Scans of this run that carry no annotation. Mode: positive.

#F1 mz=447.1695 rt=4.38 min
moz = 392.111 h = 999
moz = 391.107 h = 238
moz = 336.048 h = 61
moz = 335.045 h = 45
moz = 259.014 h = 38
moz = 447.169 h = 27

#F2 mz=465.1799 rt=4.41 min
moz = 433.149 h = 999
moz = 387.191 h = 640
moz = 409.143 h = 314
moz = 331.135 h = 44
moz = 408.184 h = 30
moz = 433.775 h = 30
moz = 377.082 h = 25

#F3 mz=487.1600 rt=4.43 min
moz = 487.164 h = 999
moz = 439.937 h = 28
moz = 482.090 h = 6
moz = 431.319 h = 6
moz = 476.349 h = 5

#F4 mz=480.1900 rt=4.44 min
moz = 407.102 h = 999
moz = 463.165 h = 546
moz = 480.194 h = 178
moz = 179.047 h = 123
moz = 351.041 h = 73
moz = 424.130 h = 61
moz = 423.136 h = 43
moz = 369.183 h = 34
moz = 180.051 h = 29

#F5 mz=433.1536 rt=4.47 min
moz = 377.052 h = 999
moz = 321.021 h = 268
moz = 347.084 h = 62
moz = 147.034 h = 35
moz = 377.704 h = 27

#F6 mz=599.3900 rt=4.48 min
moz = 298.137 h = 999
moz = 184.126 h = 654
moz = 499.252 h = 630
moz = 216.051 h = 548
moz = 385.171 h = 266
moz = 467.294 h = 258
moz = 302.143 h = 238
moz = 459.212 h = 74
moz = 166.122 h = 45
moz = 159.008 h = 43

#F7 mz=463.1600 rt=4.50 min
moz = 407.102 h = 999
moz = 463.165 h = 238
moz = 351.040 h = 199
moz = 275.008 h = 104

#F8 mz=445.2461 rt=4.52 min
moz = 427.165 h = 999
moz = 429.072 h = 863
moz = 257.117 h = 702
moz = 387.257 h = 399
moz = 373.035 h = 385
moz = 428.443 h = 329
moz = 385.234 h = 262
moz = 436.882 h = 226
moz = 363.025 h = 219
moz = 289.346 h = 215

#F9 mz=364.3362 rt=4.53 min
moz = 206.112 h = 999
moz = 304.316 h = 669
moz = 164.123 h = 646
moz = 224.145 h = 610
moz = 205.106 h = 492
moz = 207.118 h = 227
moz = 163.117 h = 213
moz = 303.309 h = 213
moz = 192.118 h = 80
moz = 192.096 h = 72

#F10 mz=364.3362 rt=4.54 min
moz = 332.296 h = 999
moz = 224.172 h = 999
moz = 331.383 h = 494
moz = 304.350 h = 248
moz = 345.349 h = 182
moz = 346.325 h = 171
moz = 303.358 h = 112
moz = 206.130 h = 94
moz = 223.262 h = 69
moz = 205.133 h = 60

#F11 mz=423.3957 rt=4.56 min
moz = 405.345 h = 999
moz = 406.339 h = 564
moz = 367.283 h = 562
moz = 365.245 h = 519
moz = 363.176 h = 360
moz = 381.031 h = 274
moz = 377.135 h = 271
moz = 338.953 h = 227
moz = 414.843 h = 217
moz = 313.242 h = 188

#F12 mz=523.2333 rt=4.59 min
moz = 465.157 h = 999
moz = 463.301 h = 158
moz = 505.300 h = 82
moz = 491.193 h = 44
moz = 424.827 h = 44
moz = 475.444 h = 35
moz = 450.157 h = 30
moz = 517.215 h = 28
moz = 464.357 h = 26
moz = 378.116 h = 25

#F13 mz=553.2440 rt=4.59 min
moz = 495.191 h = 999
moz = 439.129 h = 427
moz = 369.181 h = 206
moz = 130.163 h = 99
moz = 388.314 h = 87
moz = 205.178 h = 66
moz = 238.208 h = 65
moz = 494.229 h = 61
moz = 118.892 h = 61
moz = 284.846 h = 58

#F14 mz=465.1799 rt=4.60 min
moz = 433.146 h = 999
moz = 387.200 h = 666
moz = 409.146 h = 350
moz = 331.137 h = 44
moz = 377.189 h = 24

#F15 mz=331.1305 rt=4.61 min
moz = 275.048 h = 999
moz = 175.025 h = 725
moz = 231.044 h = 455
moz = 83.072 h = 113
moz = 226.999 h = 99
moz = 303.304 h = 75
moz = 180.959 h = 72
moz = 313.150 h = 57
moz = 101.026 h = 44
moz = 301.213 h = 24

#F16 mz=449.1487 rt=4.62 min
moz = 393.087 h = 999
moz = 337.024 h = 520
moz = 449.149 h = 440
moz = 260.993 h = 358
moz = 354.192 h = 54
moz = 147.117 h = 49
moz = 392.146 h = 27

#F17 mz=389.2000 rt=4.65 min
moz = 333.137 h = 999
moz = 332.134 h = 286
moz = 389.199 h = 190
moz = 277.074 h = 48
moz = 175.016 h = 38
moz = 331.130 h = 34
moz = 276.072 h = 30
moz = 233.083 h = 29
moz = 232.082 h = 26
moz = 176.019 h = 23

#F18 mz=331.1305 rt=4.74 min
moz = 275.065 h = 999
moz = 175.001 h = 634
moz = 231.085 h = 423
moz = 83.057 h = 103
moz = 313.184 h = 100
moz = 227.168 h = 71
moz = 181.070 h = 68
moz = 101.102 h = 42
moz = 271.088 h = 28
moz = 299.219 h = 23

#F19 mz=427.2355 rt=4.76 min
moz = 315.274 h = 999
moz = 409.254 h = 879
moz = 410.255 h = 669
moz = 269.165 h = 668
moz = 185.109 h = 660
moz = 418.787 h = 468
moz = 367.088 h = 452
moz = 297.335 h = 350
moz = 369.120 h = 309
moz = 203.057 h = 225

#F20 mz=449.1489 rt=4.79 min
moz = 393.087 h = 999
moz = 337.024 h = 522
moz = 449.149 h = 454
moz = 260.993 h = 341
moz = 354.192 h = 104
moz = 392.147 h = 51
moz = 147.117 h = 48

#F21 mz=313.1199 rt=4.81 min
moz = 257.008 h = 999
moz = 83.055 h = 609
moz = 174.981 h = 262
moz = 226.998 h = 87
moz = 295.164 h = 65
moz = 231.105 h = 38
moz = 239.045 h = 33
moz = 243.083 h = 25
moz = 271.242 h = 24
moz = 283.042 h = 21

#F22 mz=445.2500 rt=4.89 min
moz = 389.136 h = 999
moz = 220.973 h = 457
moz = 202.963 h = 366
moz = 341.018 h = 209
moz = 300.147 h = 152
moz = 385.179 h = 131
moz = 359.029 h = 130
moz = 387.140 h = 124
moz = 145.102 h = 112
moz = 396.402 h = 104

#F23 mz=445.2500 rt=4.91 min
moz = 429.151 h = 999
moz = 389.150 h = 901
moz = 427.170 h = 603
moz = 333.087 h = 557
moz = 385.116 h = 452
moz = 428.348 h = 250
moz = 387.169 h = 172
moz = 403.473 h = 138
moz = 203.097 h = 105
moz = 315.128 h = 103

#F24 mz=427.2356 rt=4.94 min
moz = 315.279 h = 999
moz = 409.270 h = 951
moz = 410.390 h = 865
moz = 203.167 h = 512
moz = 427.229 h = 500
moz = 297.314 h = 460
moz = 369.284 h = 454
moz = 383.224 h = 276
moz = 175.157 h = 268
moz = 403.375 h = 260

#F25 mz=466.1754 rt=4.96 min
moz = 449.109 h = 999
moz = 448.345 h = 528
moz = 184.040 h = 211
moz = 104.074 h = 58
moz = 434.161 h = 26
moz = 433.133 h = 23
moz = 388.219 h = 21

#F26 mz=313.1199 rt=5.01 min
moz = 257.092 h = 999
moz = 83.088 h = 481
moz = 295.229 h = 396
moz = 175.077 h = 272
moz = 253.027 h = 177
moz = 271.217 h = 100
moz = 267.066 h = 86
moz = 227.068 h = 80
moz = 277.238 h = 79
moz = 239.097 h = 74

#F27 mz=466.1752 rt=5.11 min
moz = 449.179 h = 999
moz = 448.472 h = 608
moz = 184.047 h = 128
moz = 104.074 h = 68

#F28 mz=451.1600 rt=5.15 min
moz = 331.131 h = 999
moz = 395.102 h = 929
moz = 387.194 h = 564
moz = 433.155 h = 527
moz = 451.164 h = 485
moz = 377.092 h = 415
moz = 165.031 h = 149
moz = 339.040 h = 122
moz = 260.993 h = 91
moz = 231.079 h = 79

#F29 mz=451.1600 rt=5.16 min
moz = 395.086 h = 999
moz = 387.197 h = 493
moz = 433.136 h = 438
moz = 394.216 h = 336
moz = 393.184 h = 72
moz = 331.128 h = 41
moz = 395.791 h = 30

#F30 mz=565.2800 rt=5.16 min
moz = 451.165 h = 999
moz = 104.107 h = 202
moz = 509.221 h = 198
moz = 395.103 h = 161
moz = 387.190 h = 94
moz = 433.158 h = 81
moz = 514.983 h = 55
moz = 331.130 h = 53
moz = 480.138 h = 52
moz = 393.086 h = 49

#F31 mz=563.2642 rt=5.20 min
moz = 507.266 h = 999
moz = 545.236 h = 219
moz = 497.343 h = 178
moz = 505.220 h = 140
moz = 503.239 h = 111
moz = 387.362 h = 80
moz = 504.181 h = 74
moz = 506.500 h = 71
moz = 478.040 h = 65
moz = 465.434 h = 58

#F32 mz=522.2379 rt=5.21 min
moz = 449.040 h = 999
moz = 505.205 h = 317
moz = 504.574 h = 132
moz = 466.102 h = 119
moz = 422.167 h = 78
moz = 513.793 h = 60
moz = 464.381 h = 35
moz = 481.088 h = 34
moz = 449.775 h = 33
moz = 463.238 h = 31

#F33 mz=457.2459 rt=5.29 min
moz = 156.138 h = 999
moz = 250.985 h = 381
moz = 157.142 h = 147
moz = 393.181 h = 67
moz = 98.096 h = 46
moz = 159.837 h = 39
moz = 348.943 h = 39
moz = 375.138 h = 38
moz = 294.757 h = 37
moz = 355.965 h = 35

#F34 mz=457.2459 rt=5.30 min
moz = 156.082 h = 999
moz = 250.967 h = 522
moz = 439.314 h = 373
moz = 413.278 h = 279
moz = 397.213 h = 261
moz = 399.253 h = 190
moz = 438.382 h = 110
moz = 398.288 h = 104
moz = 411.328 h = 93
moz = 401.138 h = 71

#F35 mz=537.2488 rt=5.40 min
moz = 369.183 h = 999
moz = 447.170 h = 159
moz = 181.026 h = 87
moz = 479.192 h = 58
moz = 425.056 h = 37
moz = 423.140 h = 28
moz = 349.031 h = 24

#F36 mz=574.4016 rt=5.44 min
moz = 471.066 h = 999
moz = 556.534 h = 726
moz = 557.352 h = 724
moz = 503.109 h = 367
moz = 488.208 h = 356
moz = 516.351 h = 235
moz = 531.756 h = 226
moz = 565.403 h = 154
moz = 530.742 h = 150
moz = 497.275 h = 147

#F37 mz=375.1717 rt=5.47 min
moz = 319.110 h = 999
moz = 375.173 h = 610
moz = 263.047 h = 475

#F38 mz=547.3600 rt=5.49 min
moz = 530.344 h = 999
moz = 487.357 h = 915
moz = 529.321 h = 898
moz = 488.273 h = 338
moz = 538.276 h = 163
moz = 489.202 h = 144
moz = 479.199 h = 105
moz = 542.607 h = 97
moz = 486.445 h = 95
moz = 491.154 h = 92

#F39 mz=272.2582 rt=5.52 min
moz = 100.048 h = 999
moz = 254.236 h = 907
moz = 87.083 h = 122
moz = 255.203 h = 111
moz = 104.055 h = 61

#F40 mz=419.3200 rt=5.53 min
moz = 192.096 h = 999
moz = 191.090 h = 897
moz = 209.122 h = 653
moz = 163.117 h = 463
moz = 162.111 h = 233
moz = 373.315 h = 76
moz = 190.084 h = 66
moz = 372.310 h = 44
moz = 133.084 h = 44
moz = 134.090 h = 34

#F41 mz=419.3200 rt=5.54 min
moz = 209.109 h = 999
moz = 401.279 h = 245
moz = 400.339 h = 165
moz = 191.089 h = 135
moz = 192.079 h = 129
moz = 208.137 h = 104
moz = 373.300 h = 97
moz = 372.307 h = 67
moz = 163.142 h = 55
moz = 162.111 h = 29

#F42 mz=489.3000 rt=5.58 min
moz = 377.179 h = 999
moz = 376.176 h = 594
moz = 320.113 h = 167
moz = 321.115 h = 159
moz = 433.242 h = 158
moz = 375.173 h = 83
moz = 319.109 h = 58
moz = 432.237 h = 38
moz = 433.156 h = 28
moz = 264.047 h = 25

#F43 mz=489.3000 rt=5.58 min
moz = 433.212 h = 999
moz = 432.253 h = 413
moz = 377.197 h = 114
moz = 376.228 h = 80
moz = 431.261 h = 45
moz = 433.837 h = 27

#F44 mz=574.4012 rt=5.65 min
moz = 471.179 h = 999
moz = 556.296 h = 869
moz = 557.359 h = 634
moz = 548.574 h = 306
moz = 488.210 h = 275
moz = 520.354 h = 215
moz = 416.316 h = 166
moz = 515.000 h = 163
moz = 524.531 h = 141
moz = 516.193 h = 140

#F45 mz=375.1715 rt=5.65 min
moz = 319.110 h = 999
moz = 375.173 h = 618
moz = 263.047 h = 475

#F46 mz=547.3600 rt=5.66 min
moz = 538.271 h = 999
moz = 487.192 h = 550
moz = 529.273 h = 548
moz = 530.332 h = 432
moz = 488.337 h = 198
moz = 475.144 h = 148
moz = 446.889 h = 72
moz = 273.890 h = 50
moz = 470.488 h = 43
moz = 347.113 h = 42

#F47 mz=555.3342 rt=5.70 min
moz = 415.277 h = 999
moz = 537.271 h = 585
moz = 487.339 h = 539
moz = 449.141 h = 530
moz = 546.894 h = 464
moz = 538.473 h = 449
moz = 523.409 h = 312
moz = 495.289 h = 250
moz = 519.328 h = 210
moz = 499.073 h = 207

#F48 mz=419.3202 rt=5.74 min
moz = 192.096 h = 999
moz = 191.090 h = 881
moz = 209.122 h = 668
moz = 163.117 h = 464
moz = 162.111 h = 221
moz = 373.315 h = 81
moz = 190.084 h = 61
moz = 133.084 h = 44
moz = 372.310 h = 43
moz = 134.090 h = 36

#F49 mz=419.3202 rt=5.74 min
moz = 209.108 h = 999
moz = 401.283 h = 260
moz = 400.339 h = 181
moz = 191.108 h = 153
moz = 192.101 h = 139
moz = 373.274 h = 99
moz = 372.287 h = 72
moz = 163.124 h = 56
moz = 162.134 h = 27
moz = 190.093 h = 24

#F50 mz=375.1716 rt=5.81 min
moz = 319.109 h = 999
moz = 375.172 h = 609
moz = 263.047 h = 463

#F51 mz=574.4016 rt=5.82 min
moz = 556.386 h = 999
moz = 557.418 h = 561
moz = 488.277 h = 203
moz = 524.932 h = 138
moz = 555.740 h = 137
moz = 520.635 h = 107
moz = 512.592 h = 87
moz = 487.224 h = 62
moz = 558.628 h = 60
moz = 502.878 h = 48

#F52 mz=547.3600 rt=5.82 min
moz = 538.224 h = 999
moz = 538.875 h = 361
moz = 487.297 h = 209
moz = 530.337 h = 150
moz = 475.163 h = 130
moz = 529.337 h = 95
moz = 488.307 h = 84

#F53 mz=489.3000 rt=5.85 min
moz = 377.179 h = 999
moz = 376.176 h = 639
moz = 433.241 h = 182
moz = 320.113 h = 170
moz = 321.116 h = 113
moz = 431.223 h = 61
moz = 263.033 h = 57
moz = 352.913 h = 42
moz = 125.023 h = 42
moz = 437.409 h = 39

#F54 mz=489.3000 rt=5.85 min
moz = 433.206 h = 999
moz = 432.245 h = 344
moz = 377.165 h = 106
moz = 376.144 h = 65
moz = 431.325 h = 37
moz = 433.961 h = 23

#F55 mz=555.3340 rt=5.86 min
moz = 537.282 h = 999
moz = 487.334 h = 889
moz = 538.405 h = 701
moz = 535.418 h = 379
moz = 465.439 h = 370
moz = 549.372 h = 369
moz = 273.230 h = 316
moz = 546.782 h = 277
moz = 229.279 h = 276
moz = 482.530 h = 262

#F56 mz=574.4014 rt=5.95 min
moz = 556.369 h = 999
moz = 488.368 h = 816
moz = 481.471 h = 604
moz = 557.277 h = 581
moz = 497.290 h = 444
moz = 487.236 h = 398
moz = 539.298 h = 234
moz = 514.363 h = 210
moz = 502.744 h = 185
moz = 508.061 h = 182

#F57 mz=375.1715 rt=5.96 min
moz = 319.110 h = 999
moz = 375.173 h = 605
moz = 263.047 h = 466

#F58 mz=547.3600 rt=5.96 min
moz = 538.169 h = 999
moz = 487.294 h = 870
moz = 530.337 h = 511
moz = 538.841 h = 369
moz = 529.357 h = 316
moz = 488.264 h = 256
moz = 541.188 h = 115
moz = 475.127 h = 92
moz = 479.081 h = 51
moz = 515.179 h = 45

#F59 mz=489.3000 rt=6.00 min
moz = 433.184 h = 999
moz = 472.309 h = 671
moz = 432.223 h = 393
moz = 471.313 h = 377
moz = 377.138 h = 108
moz = 376.175 h = 66
moz = 431.218 h = 47
moz = 433.818 h = 21
moz = 375.294 h = 20

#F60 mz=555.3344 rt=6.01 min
moz = 487.304 h = 999
moz = 537.403 h = 747
moz = 499.184 h = 396
moz = 495.186 h = 369
moz = 468.203 h = 366
moz = 483.217 h = 359
moz = 496.437 h = 328
moz = 538.426 h = 307
moz = 546.962 h = 289
moz = 494.498 h = 272

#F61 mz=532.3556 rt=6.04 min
moz = 375.173 h = 999
moz = 431.235 h = 856
moz = 487.298 h = 315
moz = 532.355 h = 57
moz = 319.111 h = 37
moz = 277.216 h = 32

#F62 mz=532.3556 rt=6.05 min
moz = 487.232 h = 999
moz = 431.175 h = 248
moz = 515.286 h = 121
moz = 488.028 h = 25

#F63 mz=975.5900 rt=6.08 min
moz = 376.176 h = 999
moz = 375.172 h = 982
moz = 432.239 h = 372
moz = 377.179 h = 354
moz = 431.235 h = 259
moz = 319.109 h = 169
moz = 433.241 h = 149
moz = 320.113 h = 109
moz = 488.301 h = 54
moz = 321.116 h = 34

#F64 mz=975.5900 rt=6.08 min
moz = 488.249 h = 999
moz = 487.259 h = 713
moz = 489.227 h = 484
moz = 376.127 h = 461
moz = 375.121 h = 444
moz = 432.189 h = 422
moz = 431.132 h = 335
moz = 433.174 h = 172
moz = 377.107 h = 138
moz = 319.059 h = 111

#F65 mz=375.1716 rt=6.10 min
moz = 319.110 h = 999
moz = 375.173 h = 599
moz = 263.047 h = 468

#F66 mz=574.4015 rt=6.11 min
moz = 481.041 h = 999
moz = 481.984 h = 315
moz = 488.375 h = 115
moz = 487.485 h = 56
moz = 565.484 h = 37
moz = 472.788 h = 30
moz = 221.025 h = 30
moz = 507.526 h = 29
moz = 457.653 h = 29
moz = 557.367 h = 27

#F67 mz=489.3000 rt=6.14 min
moz = 377.179 h = 999
moz = 376.175 h = 573
moz = 433.241 h = 203
moz = 375.170 h = 133
moz = 320.116 h = 112
moz = 321.112 h = 76
moz = 431.218 h = 69
moz = 336.011 h = 61
moz = 195.157 h = 60
moz = 365.808 h = 58

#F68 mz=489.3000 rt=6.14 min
moz = 433.221 h = 999
moz = 432.276 h = 350
moz = 377.141 h = 106
moz = 472.288 h = 89
moz = 376.156 h = 67
moz = 431.378 h = 49
moz = 471.321 h = 47

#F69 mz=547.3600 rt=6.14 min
moz = 487.192 h = 999
moz = 530.286 h = 582
moz = 479.085 h = 465
moz = 488.269 h = 387
moz = 529.331 h = 197
moz = 538.216 h = 110
moz = 481.138 h = 107
moz = 446.796 h = 54
moz = 432.286 h = 50
moz = 479.758 h = 49

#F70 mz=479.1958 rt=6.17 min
moz = 423.100 h = 999
moz = 447.114 h = 261
moz = 339.119 h = 141
moz = 369.169 h = 67
moz = 367.070 h = 41
moz = 391.051 h = 28
moz = 193.050 h = 21

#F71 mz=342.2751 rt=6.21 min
moz = 132.041 h = 999
moz = 324.237 h = 261
moz = 296.284 h = 144
moz = 86.108 h = 62
moz = 114.116 h = 25

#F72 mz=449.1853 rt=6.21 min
moz = 242.988 h = 999
moz = 417.104 h = 265
moz = 393.039 h = 126
moz = 147.002 h = 81
moz = 285.071 h = 29
moz = 392.085 h = 28
moz = 164.985 h = 28

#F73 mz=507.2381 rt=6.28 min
moz = 414.709 h = 999
moz = 400.075 h = 368
moz = 498.755 h = 168
moz = 400.792 h = 142
moz = 406.226 h = 55
moz = 490.399 h = 52
moz = 391.946 h = 50
moz = 447.003 h = 34
moz = 489.323 h = 30

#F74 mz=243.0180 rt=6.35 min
moz = 147.003 h = 999
moz = 165.019 h = 461
moz = 212.978 h = 190
moz = 210.934 h = 147
moz = 99.045 h = 52
moz = 83.078 h = 41
moz = 117.049 h = 35
moz = 97.053 h = 29
moz = 225.055 h = 28
moz = 163.036 h = 22

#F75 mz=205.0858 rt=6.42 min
moz = 141.011 h = 999

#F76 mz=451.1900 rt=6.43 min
moz = 117.010 h = 999
moz = 245.023 h = 415
moz = 147.021 h = 409
moz = 243.019 h = 377
moz = 244.022 h = 349
moz = 118.013 h = 317
moz = 419.165 h = 219
moz = 119.014 h = 178
moz = 148.024 h = 166
moz = 165.031 h = 158

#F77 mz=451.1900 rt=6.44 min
moz = 243.018 h = 999
moz = 244.994 h = 915
moz = 244.018 h = 810
moz = 419.189 h = 548
moz = 146.997 h = 124
moz = 418.166 h = 96
moz = 148.037 h = 58
moz = 149.024 h = 52
moz = 417.164 h = 43
moz = 165.040 h = 42

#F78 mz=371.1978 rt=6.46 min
moz = 215.062 h = 999
moz = 158.992 h = 487
moz = 164.957 h = 74
moz = 83.077 h = 73
moz = 315.131 h = 68
moz = 211.048 h = 67
moz = 101.042 h = 50
moz = 354.964 h = 34

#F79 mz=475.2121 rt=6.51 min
moz = 419.247 h = 999
moz = 434.166 h = 140
moz = 457.349 h = 135
moz = 415.381 h = 116
moz = 414.740 h = 91
moz = 363.093 h = 88
moz = 443.413 h = 84
moz = 458.409 h = 65
moz = 466.487 h = 47
moz = 456.342 h = 45

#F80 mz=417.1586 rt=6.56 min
moz = 361.099 h = 999
moz = 279.099 h = 537
moz = 335.193 h = 416
moz = 305.030 h = 217
moz = 215.130 h = 175
moz = 223.039 h = 163
moz = 228.970 h = 160
moz = 147.056 h = 57
moz = 361.808 h = 55
moz = 159.133 h = 49

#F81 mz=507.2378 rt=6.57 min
moz = 498.698 h = 999
moz = 507.242 h = 907
moz = 449.222 h = 485
moz = 447.262 h = 282
moz = 489.547 h = 173
moz = 490.558 h = 154
moz = 499.353 h = 133
moz = 343.316 h = 129
moz = 475.201 h = 119
moz = 369.329 h = 86

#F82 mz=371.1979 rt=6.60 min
moz = 215.043 h = 999
moz = 158.940 h = 498
moz = 164.940 h = 87
moz = 211.032 h = 80
moz = 83.098 h = 63
moz = 315.175 h = 61
moz = 101.106 h = 44
moz = 271.140 h = 25

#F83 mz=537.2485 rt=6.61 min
moz = 437.026 h = 999
moz = 528.090 h = 316
moz = 479.131 h = 260
moz = 437.835 h = 189
moz = 519.272 h = 81
moz = 520.177 h = 76
moz = 528.925 h = 64
moz = 428.264 h = 44
moz = 504.260 h = 36
moz = 477.158 h = 33

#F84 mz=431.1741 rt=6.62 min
moz = 335.170 h = 999
moz = 375.112 h = 921
moz = 431.168 h = 659
moz = 271.181 h = 338
moz = 319.019 h = 176
moz = 279.103 h = 157
moz = 215.128 h = 152
moz = 241.201 h = 147
moz = 353.190 h = 65
moz = 243.216 h = 40

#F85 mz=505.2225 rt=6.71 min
moz = 488.268 h = 999
moz = 487.298 h = 339
moz = 505.219 h = 108
moz = 404.730 h = 68
moz = 448.925 h = 59
moz = 471.400 h = 57
moz = 472.371 h = 49
moz = 445.228 h = 40
moz = 496.827 h = 37
moz = 486.491 h = 32

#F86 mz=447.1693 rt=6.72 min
moz = 391.100 h = 999
moz = 392.100 h = 782
moz = 336.149 h = 579
moz = 335.065 h = 468
moz = 258.975 h = 388
moz = 279.100 h = 281
moz = 209.098 h = 249
moz = 223.061 h = 214
moz = 280.083 h = 177
moz = 215.100 h = 147

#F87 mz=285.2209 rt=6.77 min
moz = 267.196 h = 999
moz = 243.132 h = 521
moz = 257.151 h = 386
moz = 229.114 h = 327
moz = 225.228 h = 155
moz = 215.114 h = 155
moz = 187.155 h = 150
moz = 161.117 h = 136
moz = 163.198 h = 133
moz = 205.129 h = 124

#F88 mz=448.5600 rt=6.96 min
moz = 348.804 h = 999
moz = 430.521 h = 740
moz = 131.017 h = 407
moz = 209.153 h = 388
moz = 210.128 h = 363
moz = 129.059 h = 340
moz = 439.798 h = 257
moz = 429.384 h = 152
moz = 192.092 h = 143
moz = 141.168 h = 141

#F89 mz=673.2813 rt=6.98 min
moz = 561.157 h = 999
moz = 617.220 h = 700
moz = 505.095 h = 220
moz = 387.149 h = 196
moz = 331.087 h = 168
moz = 673.283 h = 133
moz = 198.992 h = 61

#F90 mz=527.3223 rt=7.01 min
moz = 510.296 h = 999
moz = 191.143 h = 558
moz = 398.108 h = 468
moz = 454.220 h = 396
moz = 509.192 h = 107
moz = 469.317 h = 28
moz = 135.045 h = 27
moz = 467.305 h = 24
moz = 149.157 h = 22

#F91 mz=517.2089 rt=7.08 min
moz = 311.017 h = 999
moz = 500.396 h = 103
moz = 485.188 h = 88
moz = 499.221 h = 70
moz = 377.142 h = 26

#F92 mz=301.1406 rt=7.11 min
moz = 283.158 h = 999
moz = 255.227 h = 349
moz = 273.154 h = 335
moz = 167.063 h = 329
moz = 240.140 h = 279
moz = 259.243 h = 204
moz = 241.151 h = 171
moz = 245.051 h = 122
moz = 231.181 h = 118
moz = 282.223 h = 105

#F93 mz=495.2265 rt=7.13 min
moz = 477.376 h = 999
moz = 435.265 h = 803
moz = 437.201 h = 792
moz = 439.212 h = 608
moz = 211.149 h = 517
moz = 478.370 h = 420
moz = 327.284 h = 362
moz = 436.221 h = 340
moz = 385.226 h = 326
moz = 463.294 h = 288

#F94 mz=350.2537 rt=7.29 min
moz = 171.120 h = 999
moz = 143.089 h = 157
moz = 115.094 h = 150
moz = 350.254 h = 97
moz = 218.157 h = 77
moz = 133.104 h = 66
moz = 117.073 h = 38
moz = 135.084 h = 35

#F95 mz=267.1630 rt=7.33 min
moz = 249.237 h = 999
moz = 211.190 h = 604
moz = 197.154 h = 597
moz = 225.183 h = 399
moz = 183.120 h = 328
moz = 169.116 h = 273
moz = 176.147 h = 207
moz = 177.098 h = 195
moz = 123.112 h = 165
moz = 231.260 h = 163

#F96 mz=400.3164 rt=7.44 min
moz = 400.317 h = 999
moz = 342.284 h = 382
moz = 190.122 h = 254
moz = 297.298 h = 68
moz = 132.076 h = 48
moz = 296.302 h = 39
moz = 340.208 h = 32
moz = 339.224 h = 29
moz = 382.290 h = 28
moz = 269.251 h = 23

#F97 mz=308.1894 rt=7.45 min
moz = 267.142 h = 999
moz = 176.096 h = 225
moz = 290.214 h = 166
moz = 218.060 h = 166
moz = 171.075 h = 134
moz = 129.056 h = 125
moz = 285.111 h = 124
moz = 102.132 h = 26
moz = 289.162 h = 20

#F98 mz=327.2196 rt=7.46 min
moz = 267.163 h = 999
moz = 285.174 h = 354
moz = 268.167 h = 268
moz = 98.975 h = 179
moz = 286.177 h = 93
moz = 266.180 h = 60
moz = 284.190 h = 32

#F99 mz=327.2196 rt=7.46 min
moz = 267.150 h = 999
moz = 285.106 h = 110
moz = 268.123 h = 104
moz = 286.160 h = 21

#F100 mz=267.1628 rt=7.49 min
moz = 249.256 h = 999
moz = 211.139 h = 450
moz = 231.282 h = 417
moz = 197.230 h = 317
moz = 207.117 h = 279
moz = 264.156 h = 272
moz = 183.195 h = 266
moz = 169.206 h = 243
moz = 177.147 h = 243
moz = 223.021 h = 207

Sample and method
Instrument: LTQ Velos ETD
Run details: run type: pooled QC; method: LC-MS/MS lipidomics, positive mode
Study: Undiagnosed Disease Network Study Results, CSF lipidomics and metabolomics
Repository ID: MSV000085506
